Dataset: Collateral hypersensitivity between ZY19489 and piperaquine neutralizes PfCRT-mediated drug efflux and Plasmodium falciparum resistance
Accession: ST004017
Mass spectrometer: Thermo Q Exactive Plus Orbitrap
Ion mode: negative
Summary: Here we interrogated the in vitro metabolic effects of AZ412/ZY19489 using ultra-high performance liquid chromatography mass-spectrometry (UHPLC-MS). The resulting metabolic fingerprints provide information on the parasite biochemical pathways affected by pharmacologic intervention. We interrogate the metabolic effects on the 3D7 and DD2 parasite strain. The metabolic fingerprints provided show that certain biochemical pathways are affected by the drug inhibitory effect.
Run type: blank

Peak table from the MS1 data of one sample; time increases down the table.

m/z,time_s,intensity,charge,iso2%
375.280,1053,2.0e5,1,31
385.309,1053,2.3e5,1,-
339.303,1053,1.4e5,1,-
359.256,1055,2.5e5,1,-
379.298,1055,9.6e4,1,-
384.202,1055,4.4e4,-,-
332.209,1055,9.2e4,1,-
288.146,1055,7.2e4,-,-
288.132,1055,5.7e4,-,-
278.177,1056,4.2e5,1,-
289.128,1056,1.2e5,1,-
339.146,1056,7.1e4,1,-
255.172,1056,5.9e4,1,-
293.140,1057,1.1e5,1,-
270.136,1057,1.1e5,-,-
358.908,1057,8.5e4,-,-
286.203,1057,5.9e4,1,-
338.199,1058,1.7e5,1,-
552.440,1059,7.4e4,1,-
334.150,1059,7.4e4,-,-
345.150,1059,6.2e4,-,-
491.314,1059,4.8e4,1,-
250.182,1059,2.9e5,1,-
425.267,1059,2.7e5,1,-
294.133,1059,2.0e5,1,-
441.298,1059,1.4e5,1,-
410.076,1059,1.3e5,1,-
346.147,1059,8.6e4,-,-
316.162,1059,8.3e4,-,-
459.308,1059,7.3e4,1,-
425.304,1059,7.1e4,1,-
447.249,1059,5.9e4,1,-
389.158,1059,5.7e4,-,-
390.154,1059,5.3e4,-,-
371.256,1059,5.0e4,1,-
415.300,1060,4.8e4,1,-
280.117,1060,4.5e4,-,-
566.419,1060,4.4e4,1,-
439.283,1060,1.9e5,1,-
457.403,1060,6.5e4,1,-
